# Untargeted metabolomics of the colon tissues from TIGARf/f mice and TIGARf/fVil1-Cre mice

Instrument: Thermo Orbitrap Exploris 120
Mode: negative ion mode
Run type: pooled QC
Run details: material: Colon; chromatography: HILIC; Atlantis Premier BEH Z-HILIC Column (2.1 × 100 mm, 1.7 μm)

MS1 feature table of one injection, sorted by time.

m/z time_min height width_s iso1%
115.9207 5.70 3.1e4 8 -
634.9111 5.70 2.8e4 3 -
280.9210 5.70 2.7e4 10 -
442.0168 5.70 2.6e4 3 -
71.0139 5.70 1.5e5 10 -
273.8831 5.70 6.4e4 12 -
236.9881 5.70 4.0e4 2 -
842.9070 5.70 3.6e4 8 -
175.0248 5.70 2.9e4 11 -
114.9204 5.70 2.4e4 12 -
173.9656 5.70 2.3e4 9 -
128.0353 5.71 4.5e5 2 -
85.0043 5.71 2.8e5 11 -
111.0088 5.71 2.5e5 10 -
445.9480 5.71 1.7e5 18 -
480.9293 5.71 1.7e5 14 14
562.9329 5.71 6.7e4 14 -
502.9113 5.71 5.9e4 9 -
217.9918 5.71 3.6e4 11 -
814.9499 5.71 2.7e4 5 -
538.8882 5.71 2.6e4 7 -
383.9557 5.71 2.4e4 7 -
274.8802 5.71 2.4e4 6 -
716.9406 5.71 2.3e4 9 -
346.0551 5.71 2.3e4 1 -
116.0717 5.71 1.6e5 54 -
766.9137 5.71 1.0e5 11 -
134.0176 5.71 5.7e4 22 -
258.9133 5.71 3.2e4 9 -
380.8507 5.71 2.9e4 9 -
241.2173 5.71 2.8e4 35 -
146.0347 5.71 2.7e4 12 -
688.8999 5.71 2.6e4 9 -
124.0404 5.71 2.6e4 6 -
134.8947 5.72 4.3e5 66 -
744.9312 5.72 2.6e5 11 -
700.9669 5.72 2.4e5 12 -
126.9050 5.72 1.6e5 2 -
147.0299 5.72 8.2e4 15 -
129.0194 5.72 7.1e4 14 -
302.9030 5.72 5.9e4 16 -
181.9472 5.72 3.4e4 14 -
122.0247 5.72 2.9e4 5 -
710.8815 5.72 2.3e4 7 -
339.9915 5.72 5.0e5 14 37
179.0561 5.72 4.4e5 2 -
136.8917 5.72 1.4e5 61 -
361.9735 5.72 1.2e5 15 35
458.9473 5.72 7.5e4 10 -
762.3051 5.72 3.6e4 9 -
305.8775 5.72 3.4e4 17 -
103.0037 5.72 2.9e4 15 -
115.0401 5.72 2.4e4 2 -
350.8599 5.72 2.4e4 8 -
73.0295 5.72 1.4e5 32 -
161.9136 5.72 5.9e4 14 -
991.4918 5.72 3.1e4 4 -
313.0040 5.72 2.4e4 7 -
241.0119 5.73 1.3e5 14 -
342.8948 5.73 5.6e4 7 -
464.9432 5.73 4.9e4 15 -
173.0091 5.73 4.7e4 7 -
468.9456 5.73 3.0e4 4 -
155.9469 5.73 2.9e4 3 -
91.0287 5.73 2.6e4 15 -
116.0071 5.73 2.4e4 19 -
179.0561 5.73 4.4e5 1 -
128.0353 5.73 4.3e5 1 -
272.8832 5.73 2.5e5 22 -
120.0316 5.73 1.7e5 12 -
738.9226 5.73 4.2e4 9 -
196.9045 5.73 3.3e4 8 -
804.8682 5.73 3.2e4 11 -
666.8342 5.73 2.7e4 2 -
290.0340 5.73 2.3e4 4 -
442.9611 5.74 5.0e4 12 -
622.8705 5.74 3.8e4 10 -
886.8705 5.74 3.7e4 12 -
600.8886 5.74 3.7e4 11 -
296.0082 5.74 3.6e4 7 -
143.0212 5.74 3.4e4 10 -
547.9622 5.74 2.5e4 18 -
126.9050 5.74 1.5e5 2 -
260.8923 5.74 1.3e5 16 -
424.8981 5.74 5.9e4 19 -
392.9341 5.74 4.7e4 12 -
782.8863 5.74 4.1e4 8 -
546.9462 5.74 3.6e4 19 -
115.0037 5.75 3.9e5 22 -
78.9590 5.75 3.8e5 20 -
282.9577 5.75 1.6e5 38 -
358.8688 5.75 5.1e4 10 -
745.9343 5.75 4.4e4 11 -
153.0170 5.75 3.8e4 7 -
506.9014 5.75 3.4e4 19 -
613.1399 5.75 2.9e4 2 -
480.9188 5.75 2.6e4 5 -
74.0248 5.75 2.8e5 6 -
418.9290 5.75 5.2e4 14 -
991.6909 5.75 5.1e4 3 -
285.9322 5.75 4.8e4 2 -
174.9469 5.75 3.3e4 11 -
552.9079 5.75 2.5e4 2 -
71.0139 5.76 1.4e5 27 -
135.0312 5.76 5.4e4 2 -
414.9161 5.76 4.6e4 18 -
440.9110 5.76 3.2e4 13 -
313.9310 5.76 3.1e4 11 -
124.0404 5.76 2.5e4 11 -
544.9408 5.76 2.3e4 4 -
128.0353 5.76 4.6e5 1 -
625.1862 5.76 8.2e4 6 -
644.9357 5.76 4.9e4 8 -
991.2899 5.76 3.9e4 5 -
404.9342 5.76 3.2e4 5 -
420.9260 5.76 2.3e4 5 -
179.0561 5.76 4.4e5 2 -
72.9931 5.76 8.1e4 63 -
528.9668 5.76 4.5e4 11 -
298.9317 5.76 2.6e4 11 -
398.9263 5.77 4.1e4 3 -
111.0200 5.77 1.6e5 18 -
364.9603 5.78 1.0e5 45 -
565.0477 5.78 6.0e4 2 -
121.0155 5.78 2.3e4 3 -
126.9050 5.78 1.6e5 4 -
446.9635 5.78 6.3e4 40 -
606.8963 5.78 5.4e4 7 -
338.9746 5.78 3.0e4 6 -
707.9201 5.78 2.9e4 1 -
113.0357 5.78 2.5e4 7 -
219.9776 5.78 2.4e4 9 -
666.9182 5.79 2.9e4 16 -
203.0741 5.79 2.7e4 16 -
732.9477 5.80 5.1e4 8 -
145.0507 5.80 3.2e4 2 -
144.0316 5.80 2.5e4 11 -
179.0561 5.80 4.9e5 8 -
254.8844 5.80 2.7e4 14 -
171.1026 5.80 2.7e4 5 -
162.8935 5.80 2.6e4 8 -
144.0666 5.80 2.3e4 16 -
708.2066 5.81 4.0e4 2 -
113.0487 5.81 3.3e4 6 -
80.0016 5.81 2.7e4 16 -
74.0248 5.81 2.6e5 17 -
446.1413 5.81 6.8e4 9 -
313.9310 5.81 2.6e4 3 -
128.0354 5.81 4.7e5 14 -
259.0225 5.81 3.1e4 5 -
864.8884 5.82 7.2e4 1 -
550.9489 5.82 4.6e4 18 -
110.0248 5.83 2.3e4 21 -
121.0295 5.83 1.0e5 6 -
201.0710 5.83 1.0e5 20 -
426.0217 5.83 8.1e4 8 -
103.0037 5.83 2.4e4 7 -
708.0631 5.83 2.4e4 2 -
555.5976 5.83 2.3e4 3 -
140.0119 5.84 5.5e4 4 -
326.0000 5.84 2.7e4 5 -
566.9230 5.84 2.4e4 5 -
165.0193 5.84 1.7e5 2 -
122.0248 5.85 2.6e4 5 -
154.9474 5.85 1.8e5 43 -
124.0074 5.85 6.8e4 3 -
135.0313 5.85 5.3e4 5 -
748.9210 5.85 3.8e4 11 -
126.9050 5.85 1.5e5 5 -
445.0528 5.85 2.3e4 2 -
165.0193 5.86 1.9e5 1 11
121.0295 5.86 1.6e5 4 -
120.0316 5.87 1.7e5 3 -
171.1027 5.88 2.8e4 30 -
718.7899 5.88 2.4e4 4 -
139.9846 5.88 2.4e4 6 -
91.0302 5.88 2.3e4 11 -
146.0459 5.89 2.3e4 5 -
119.9470 5.89 1.1e5 16 -
78.9189 5.89 4.5e4 5 -
992.0925 5.89 3.5e4 3 -
567.0063 5.90 3.4e4 18 -
146.0347 5.90 2.6e4 8 -
114.9205 5.90 2.5e4 8 -
180.0666 5.90 2.3e4 11 -
203.0231 5.90 1.4e5 21 -
826.2419 5.90 3.2e4 4 -
566.9228 5.90 2.3e4 12 -
450.0090 5.91 3.0e4 7 -
442.0168 5.91 2.6e4 6 -
85.0043 5.91 2.0e5 1 -
110.0360 5.91 2.7e4 20 -
180.0595 5.92 4.5e4 15 -
762.3051 5.93 2.3e4 2 -
78.9590 5.94 2.2e5 5 -
468.9456 5.94 3.4e4 16 -
696.9889 5.94 2.4e4 14 -
154.9474 5.94 1.9e5 6 -
636.0087 5.94 2.7e4 6 -
381.0087 5.94 2.5e4 12 -
